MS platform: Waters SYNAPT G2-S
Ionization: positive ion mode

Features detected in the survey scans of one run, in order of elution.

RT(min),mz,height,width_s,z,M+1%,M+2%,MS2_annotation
12.29,477.246,6.2e2,5,-,-,-,
12.32,490.271,8.2e2,7,1,33,-,
12.32,229.156,6.8e2,6,-,-,-,
12.33,921.604,8.3e3,5,1,56,14,C52H86N2NaO10+
12.33,414.379,5.6e3,3,-,-,-,
12.33,201.161,2.3e3,6,1,22,-,
12.33,919.096,1.6e3,3,2,67,-,
12.33,215.177,1.6e3,6,1,19,-,
12.33,175.146,1.3e3,6,1,18,-,
12.33,159.115,1.2e3,6,1,19,-,
12.33,161.131,1.2e3,6,-,-,-,
12.33,238.141,1.1e3,6,-,-,-,
12.33,199.146,9.7e2,5,-,-,-,
12.33,131.085,8.0e2,6,-,-,-,
12.33,701.425,7.6e2,2,-,-,-,
12.33,187.146,7.4e2,5,-,-,-,
12.33,881.614,7.4e2,3,-,-,-,
12.33,266.172,7.3e2,3,-,-,-,
12.33,239.176,7.3e2,6,-,-,-,
12.33,157.099,7.2e2,5,-,-,-,
12.33,129.068,7.1e2,5,-,-,-,
12.33,105.069,7.0e2,6,-,-,-,
12.33,133.100,6.8e2,7,-,-,-,
12.33,243.207,6.6e2,6,-,-,-,
12.33,165.068,6.5e2,5,-,-,-,
12.33,119.084,6.4e2,5,-,-,-,
12.33,76.039,6.3e2,5,-,-,-,
12.33,257.187,6.2e2,6,-,-,-,
12.33,197.130,5.6e2,6,-,-,-,
12.33,153.068,5.5e2,3,-,-,-,
12.33,241.192,5.4e2,6,-,-,-,
12.33,292.187,5.4e2,7,-,-,-,
12.33,163.110,5.4e2,6,-,-,-,
12.34,899.623,1.1e5,5,1,54,14,C52H87N2O10+
12.34,693.941,1.9e3,5,2,101,-,
12.34,128.061,1.2e3,6,-,-,-,
12.34,332.218,9.9e2,7,-,-,-,
12.34,177.125,9.5e2,6,-,-,-,
12.34,147.116,9.4e2,5,-,-,-,
12.34,1143.748,7.5e2,3,2,71,-,
12.34,143.083,6.2e2,6,-,-,-,
12.34,171.115,5.4e2,6,-,-,-,
12.35,504.232,1.1e3,7,1,30,-,
12.35,155.084,7.1e2,6,-,-,-,
12.35,318.202,5.5e2,4,1,31,-,
12.35,142.076,5.4e2,5,-,-,-,
12.36,432.305,7.3e4,6,1,22,4,
12.36,450.315,6.1e3,5,1,36,6,
12.36,918.595,1.3e3,5,1,82,27,
12.36,916.650,9.4e2,4,1,76,-,
12.36,145.100,9.3e2,6,-,-,-,
12.36,185.130,9.0e2,6,-,-,-,
12.36,252.157,7.9e2,8,-,-,-,
12.36,304.187,7.7e2,5,1,16,-,
12.36,115.053,7.4e2,6,-,-,-,
12.36,173.131,7.2e2,3,-,-,-,
12.36,118.064,6.7e2,6,-,-,-,
12.36,414.295,4.1e5,6,1,25,3,
12.36,472.297,3.5e4,7,1,23,4,
12.36,339.264,1.6e4,6,1,24,-,
12.36,485.216,4.1e3,6,1,33,6,
12.36,937.571,3.6e3,6,1,68,20,
12.36,952.533,1.6e3,4,1,92,34,
12.36,158.080,1.4e3,6,-,-,-,
12.36,701.925,8.1e2,4,2,58,-,
12.36,396.284,7.6e2,5,1,37,-,
12.36,183.115,6.2e2,6,-,-,-,
12.36,955.539,6.1e2,4,1,55,51,
12.36,264.156,5.7e2,6,-,-,-,
12.36,189.125,5.4e2,5,-,-,-,
12.36,488.265,1.1e4,6,1,24,-,
12.36,321.254,6.6e3,6,1,24,-,
12.36,244.634,2.4e3,6,2,32,-,
12.36,235.629,2.0e3,4,-,-,-,
12.36,211.146,1.0e3,6,-,-,-,
12.36,141.069,9.4e2,5,-,-,-,
12.36,189.162,8.6e2,7,-,-,-,
12.36,213.161,7.2e2,6,-,-,-,
12.36,467.210,6.5e2,5,-,-,-,
12.37,506.234,1.4e3,6,1,37,49,
12.37,503.226,1.0e3,6,-,-,-,
12.37,226.624,9.1e2,6,-,-,-,
12.37,169.099,8.1e2,6,-,-,-,
12.37,467.204,7.8e2,2,-,-,-,
12.37,304.186,6.8e2,6,1,19,-,
12.38,494.281,9.4e2,4,-,-,-,
12.63,137.986,8.5e2,27,1,12,-,
12.71,113.963,7.8e2,7,-,-,-,
12.84,414.293,5.4e2,2,1,39,-,
12.94,96.960,1.7e3,68,-,-,-,
13.03,272.255,5.9e2,4,1,14,-,
13.18,376.255,1.3e3,5,-,-,-,
13.23,230.245,1.7e3,7,-,-,-,
13.34,344.275,5.4e3,4,1,20,5,
13.39,244.261,5.4e2,3,-,-,-,
13.43,137.986,7.3e2,7,-,-,-,
13.48,373.268,1.0e3,3,1,23,-,
13.49,355.259,1.2e3,3,1,26,-,
13.78,96.960,1.6e3,24,1,10,-,
13.85,137.986,7.6e2,12,1,14,-,
14.00,96.960,1.6e3,104,-,-,-,
14.15,98.961,6.2e2,9,-,-,-,
14.29,137.986,7.9e2,13,-,-,-,
14.40,139.987,6.0e2,3,-,-,-,
14.57,415.206,3.7e3,4,1,29,-,
14.59,137.986,8.4e2,5,-,-,-,
14.59,119.084,1.7e3,4,-,-,-,
14.59,416.211,7.5e2,2,1,26,-,
14.69,84.959,1.0e3,2,-,-,-,
14.72,329.311,6.9e2,3,-,-,-,
14.76,137.986,6.9e2,9,-,-,-,
14.81,113.962,6.5e2,8,-,-,-,
15.02,137.987,7.2e2,8,-,-,-,
15.18,432.245,6.5e2,5,-,-,-,
15.18,477.246,1.4e3,5,-,-,-,
15.18,371.322,1.4e3,5,1,26,-,
15.19,428.194,8.3e2,4,-,-,-,
15.19,767.569,7.3e2,3,1,51,-,
15.19,147.115,5.6e2,5,-,-,-,
15.19,426.178,5.4e2,1,-,-,-,
15.19,807.563,1.8e3,3,1,53,9,
15.19,749.558,1.1e3,2,1,34,-,
15.19,788.590,7.2e2,3,-,-,-,
15.19,187.146,5.6e2,4,-,-,-,
15.19,131.084,5.4e2,1,-,-,-,
15.20,785.581,2.1e4,3,1,51,-,C48H81O8+
15.20,339.264,3.5e3,4,1,21,-,
15.20,268.260,2.5e3,5,1,15,-,
15.20,375.284,2.1e3,3,1,27,-,
15.20,487.232,7.9e2,4,1,50,-,
15.20,410.185,7.6e2,5,-,-,-,
15.20,357.274,9.1e4,4,1,23,3,C24H37O2+
15.20,321.254,1.3e3,4,1,27,-,
15.20,175.146,8.5e2,4,-,-,-,
15.20,161.131,8.2e2,3,-,-,-,
15.20,159.115,6.9e2,2,-,-,-,
15.20,446.207,5.8e2,4,-,-,-,
15.20,416.281,5.5e2,3,-,-,-,
15.20,431.241,2.5e3,6,-,-,-,
15.20,275.197,1.3e3,4,-,-,-,
15.20,823.529,1.0e3,3,1,49,-,
15.20,247.166,8.4e2,5,1,20,-,
15.20,203.176,5.5e2,3,-,-,-,
15.21,189.162,8.1e2,2,-,-,-,
15.21,215.177,7.2e2,5,1,23,-,
15.21,767.576,6.2e2,3,-,-,-,
15.21,229.193,5.6e2,4,-,-,-,
15.21,787.588,2.9e3,3,-,-,-,
15.22,415.276,2.1e3,4,-,-,-,
15.22,201.162,7.9e2,4,-,-,-,
15.23,243.208,8.7e2,4,-,-,-,
15.33,337.100,1.1e3,5,-,-,-,
15.37,149.058,1.2e3,10,-,-,-,
15.37,337.101,1.1e3,9,-,-,-,
15.37,321.127,9.2e2,7,-,-,-,
15.38,137.986,6.2e2,11,-,-,-,
15.46,369.274,9.6e2,3,-,-,-,
15.47,229.083,1.0e3,9,1,19,-,
15.58,98.961,6.1e2,12,-,-,-,
15.63,355.259,6.9e2,8,-,-,-,
15.66,340.268,1.2e3,4,-,-,-,
15.66,375.284,2.3e3,5,1,34,4,
15.66,808.567,1.3e3,4,1,35,-,
15.66,487.231,9.6e2,3,-,-,-,
15.66,823.529,6.7e2,4,-,-,-,
15.67,410.321,2.9e3,5,-,-,-,
15.67,431.243,1.8e3,4,-,-,-,
15.67,243.208,6.5e2,4,-,-,-,
15.67,785.581,1.1e4,4,1,54,11,
15.67,415.276,5.0e3,5,1,29,7,
15.67,215.177,1.0e3,3,1,20,-,
15.67,357.274,7.7e4,4,1,20,2,
15.67,339.264,4.5e3,4,-,-,-,
15.67,807.563,2.2e3,4,-,-,-,
15.67,446.206,6.0e2,3,-,-,-,
15.67,118.064,5.8e2,1,-,-,-,
15.68,321.254,1.6e3,5,-,-,-,
15.68,411.324,9.2e2,5,-,-,-,
15.68,247.166,7.7e2,4,-,-,-,
15.68,189.162,5.5e2,3,-,-,-,
15.68,275.198,6.1e2,2,-,-,-,
15.68,221.151,6.1e2,4,-,-,-,
15.68,408.305,5.9e2,4,1,30,-,
15.82,137.986,7.9e2,2,-,-,-,
15.83,374.321,6.5e2,2,-,-,-,
16.01,372.306,6.3e3,4,1,20,4,
16.01,304.296,4.5e3,5,1,24,-,
16.01,258.276,1.1e3,7,1,22,-,
16.19,84.959,8.1e2,22,-,-,-,
16.54,98.961,7.7e2,1,-,-,-,
16.54,137.986,6.3e2,4,-,-,-,
16.56,312.324,5.5e2,1,1,34,-,
16.69,139.987,5.7e2,7,-,-,-,
16.73,312.322,7.4e2,16,-,-,-,
16.78,137.986,6.6e2,12,-,-,-,
16.99,137.986,6.2e2,4,-,-,-,
17.01,312.322,5.4e2,2,-,-,-,
17.21,312.323,5.8e2,2,-,-,-,
17.37,327.074,4.0e3,6,1,10,-,
17.37,332.327,1.7e3,5,-,-,-,
17.41,328.077,6.9e2,6,-,-,-,
17.42,137.986,5.8e2,8,-,-,-,
17.51,98.961,7.2e2,12,-,-,-,
17.70,84.959,7.8e2,7,-,-,-,
17.81,333.330,1.5e3,4,1,19,-,
17.82,332.327,4.6e3,5,-,-,-,
17.87,137.986,5.4e2,12,-,-,-,
18.00,314.338,5.5e2,4,1,16,-,
18.23,98.961,7.1e2,23,-,-,-,
18.23,594.334,5.6e2,7,1,32,-,
18.25,296.291,9.2e2,4,1,19,-,
18.26,137.986,5.7e2,12,-,-,-,
18.27,399.353,6.1e2,5,-,-,-,
18.29,403.356,1.3e3,4,-,-,-,
18.29,283.260,6.6e2,3,-,-,-,
18.31,402.353,5.6e3,4,-,-,-,
18.41,332.327,9.3e4,4,1,22,2,
18.41,240.266,1.9e3,4,-,-,-,
18.59,285.331,7.3e2,4,1,21,-,
18.59,365.131,1.5e3,9,-,-,-,
18.61,284.328,3.2e3,4,-,-,-,
18.61,163.074,9.2e2,9,1,21,-,
18.63,349.158,6.5e2,8,-,-,-,
18.74,372.343,1.0e3,4,1,25,-,
18.81,105.033,6.4e2,3,1,13,-,
18.81,349.156,6.3e2,2,-,-,-,
18.82,96.960,7.6e2,9,-,-,-,
18.82,365.131,1.1e3,8,-,-,-,
18.83,163.074,9.8e2,8,1,14,-,
18.89,593.330,1.9e3,68,-,-,-,
18.96,565.344,6.6e2,2,2,63,-,
18.99,594.334,8.1e2,3,-,-,-,
18.99,543.331,6.8e2,2,1,28,-,
19.06,96.960,6.6e2,14,-,-,-,
19.06,299.158,7.9e2,5,-,-,-,
19.06,399.245,3.5e3,6,1,22,5,
19.06,428.368,9.4e2,6,1,30,-,
19.06,341.088,6.7e2,1,-,-,-,
19.08,631.384,5.8e2,2,2,52,-,
19.12,609.374,5.5e2,2,2,71,-,
19.15,587.358,7.0e2,4,2,60,-,
19.16,565.343,6.8e2,2,-,-,-,
19.18,594.333,6.1e2,4,-,-,-,
19.19,565.346,9.5e2,3,2,65,-,
19.20,565.845,6.4e2,4,-,-,-,
19.20,543.832,6.1e2,4,-,-,-,
19.21,543.333,1.1e3,3,1,27,-,
19.22,543.836,5.9e2,2,2,52,-,
19.26,335.121,5.1e3,4,-,-,-,
19.26,351.095,1.7e3,4,-,-,-,
19.26,521.319,1.1e3,5,1,38,-,
19.26,319.148,6.8e2,4,1,18,-,
19.26,91.054,9.7e2,7,-,-,-,
19.27,205.084,8.5e2,4,1,21,-,
19.27,163.037,5.9e2,3,1,19,-,
19.27,521.821,5.7e2,5,1,13,-,
19.27,336.124,9.9e2,4,1,14,-,
19.28,149.022,2.9e3,4,1,10,-,
19.29,499.307,8.6e2,5,2,66,-,
19.34,326.374,4.6e3,4,1,25,3,
19.35,327.382,6.9e2,1,-,-,-,
19.39,360.358,1.5e3,2,1,25,-,
19.41,489.202,5.6e2,3,-,-,-,
19.42,395.201,1.7e3,4,1,21,-,
19.43,484.247,1.2e3,4,-,-,-,
19.43,467.220,5.8e2,3,1,24,-,
19.46,273.181,5.4e2,4,-,-,-,
19.48,301.137,1.0e3,4,-,-,-,
19.54,149.022,7.8e2,3,-,-,-,
19.64,149.022,1.1e3,3,1,15,-,
19.64,301.137,1.1e3,6,-,-,-,
19.64,139.986,6.9e2,5,-,-,-,
19.65,98.961,7.1e2,6,-,-,-,
19.68,360.358,1.8e3,4,1,37,-,
19.70,480.202,6.4e2,1,-,-,-,
19.74,139.987,5.7e2,8,-,-,-,
19.86,295.205,5.4e2,3,-,-,-,
19.87,480.199,1.1e3,17,-,-,-,
19.98,313.215,6.8e2,7,-,-,-,
20.02,430.383,6.3e3,4,1,28,5,
20.02,593.333,5.5e2,4,-,-,-,
20.03,360.358,6.1e3,4,1,28,7,
20.03,311.290,6.4e2,3,-,-,-,
20.06,658.467,6.8e2,3,-,-,-,
20.09,614.439,1.0e3,4,-,-,-,
20.14,570.414,1.1e3,4,-,-,-,
20.15,228.230,6.0e2,5,1,19,-,
20.18,526.388,8.9e2,4,1,36,-,
20.20,360.358,7.5e2,7,-,-,-,
20.20,227.198,6.1e2,5,-,-,-,
20.21,312.359,3.8e3,4,1,30,-,
20.25,400.374,1.4e3,4,-,-,-,
20.28,279.089,7.1e2,1,-,-,-,
20.56,603.314,8.3e2,24,-,-,-,
20.56,522.590,6.6e2,8,-,-,-,
20.71,575.094,8.2e3,5,1,31,5,
20.71,592.120,5.1e3,5,1,31,7,
20.72,522.594,6.3e2,4,-,-,-,
20.90,309.200,8.1e2,5,-,-,-,
20.91,117.069,6.1e2,5,-,-,-,
20.95,388.389,3.8e3,4,1,32,5,
20.99,603.316,5.6e2,2,-,-,-,
21.02,592.119,5.7e2,10,-,-,-,
21.05,522.590,1.1e3,33,-,-,-,
21.17,480.199,2.6e3,11,-,-,-,
21.17,313.215,1.5e3,9,-,-,-,
21.18,340.389,6.0e2,4,1,25,-,
21.18,644.484,6.0e2,4,1,40,-,
21.20,481.203,7.9e2,6,-,-,-,
21.21,295.205,6.3e2,10,-,-,-,
21.24,600.459,6.6e2,4,-,-,-,
21.27,556.434,1.0e3,4,1,30,-,
21.30,98.961,7.1e2,15,-,-,-,
21.30,575.094,6.4e2,4,-,-,-,
21.32,512.409,1.3e3,4,-,-,-,
21.32,457.321,5.4e2,1,-,-,-,
21.33,575.096,5.7e2,2,-,-,-,
21.35,468.383,1.3e3,4,1,42,-,
21.35,297.236,8.2e2,5,-,-,-,
21.35,319.282,8.5e2,4,1,24,-,
21.36,151.095,6.2e2,4,-,-,-,
21.36,424.358,7.9e2,3,1,35,-,
21.36,457.325,7.5e2,5,1,18,-,
21.36,319.279,9.2e2,4,-,-,-,
21.37,363.306,2.6e3,5,-,-,-,
21.37,407.331,1.5e3,4,1,36,-,
21.37,341.262,5.5e2,4,-,-,-,
21.41,364.309,6.8e2,5,1,26,-,
21.41,284.291,7.8e2,7,-,-,-,
21.42,575.093,5.7e2,7,-,-,-,
21.56,269.096,3.2e4,4,1,15,5,
21.57,251.044,1.9e3,3,1,13,-,
21.58,241.065,1.5e3,4,-,-,-,
21.70,136.060,7.3e2,13,-,-,-,
21.71,98.961,5.8e2,9,-,-,-,
21.71,340.317,5.4e2,2,-,-,-,
21.72,667.548,6.0e2,2,1,16,-,
21.74,327.249,8.2e2,4,1,34,-,
21.74,409.305,1.7e3,12,-,-,-,
21.75,314.265,7.9e2,3,-,-,-,
21.75,667.552,7.1e2,4,-,-,-,
21.79,410.311,1.8e3,10,1,30,-,
21.80,651.558,8.0e2,2,1,34,-,
21.82,466.529,6.1e2,6,-,-,-,
21.87,368.421,3.2e3,5,1,27,4,
21.91,369.427,5.6e2,3,-,-,-,
21.93,598.620,3.0e3,21,-,-,-,
21.94,548.421,5.7e2,5,1,45,32,
21.95,311.252,1.0e3,4,-,-,-,
21.97,599.624,1.4e3,15,-,-,-,
21.97,552.628,2.3e3,22,-,-,-,
21.99,396.297,9.3e2,4,-,-,-,
22.00,551.624,1.1e4,25,-,-,-,
22.00,136.061,1.2e3,9,-,-,-,
22.02,550.621,3.0e4,25,-,-,-,
22.03,668.610,5.7e2,3,-,-,-,
22.04,666.594,7.2e2,2,1,29,-,
22.04,401.336,1.0e3,10,-,-,-,
22.05,441.292,6.6e2,19,-,-,-,
22.05,668.604,8.9e2,2,-,-,-,
22.06,423.357,5.8e2,10,-,-,-,
22.08,463.348,6.7e2,7,-,-,-,
22.08,458.393,8.7e2,8,1,28,-,
22.11,133.063,1.7e3,8,-,-,-,
22.12,441.366,5.8e2,9,-,-,-,
22.13,161.058,4.8e3,6,1,13,-,
22.13,665.574,5.9e3,9,1,50,11,
22.13,270.100,8.0e2,16,-,-,-,
22.14,612.544,9.1e2,5,-,-,-,
22.14,612.549,1.2e3,3,-,-,-,
22.14,516.421,5.4e2,1,-,-,-,
22.16,669.612,1.3e3,11,-,-,-,
22.16,327.249,8.1e2,16,-,-,-,
22.16,688.488,6.0e2,4,-,-,-,
22.17,407.209,7.6e2,3,1,43,-,
22.17,327.248,7.6e2,6,-,-,-,
22.20,666.629,9.0e2,8,-,-,-,
22.21,598.623,1.0e3,3,-,-,-,
22.22,668.609,2.8e3,13,-,-,-,
22.22,232.073,1.8e3,4,-,-,-,
22.22,332.327,8.9e2,9,1,33,-,
22.22,598.619,8.6e2,7,-,-,-,
22.23,494.559,2.2e3,6,1,47,-,
22.23,666.588,1.2e3,2,-,-,-,
22.23,250.084,9.8e2,4,-,-,-,
22.26,256.261,1.7e3,5,1,24,-,
22.27,522.590,5.6e2,4,-,-,-,
22.27,606.458,7.5e2,3,-,-,-,
22.30,606.459,7.6e2,1,-,-,-,
22.31,482.400,6.3e2,2,-,-,-,
22.35,377.321,8.8e2,3,-,-,-,
22.39,692.596,6.5e2,2,-,-,-,
22.39,332.328,8.8e2,7,-,-,-,
22.39,545.454,5.8e2,2,-,-,-,
22.39,340.317,1.1e3,2,1,30,-,
22.39,691.583,7.4e2,3,-,-,-,
22.40,598.619,5.5e2,4,-,-,-,
22.41,136.061,1.3e3,8,-,-,-,
22.41,332.327,7.5e2,4,1,23,-,
22.43,693.520,5.4e2,2,-,-,-,
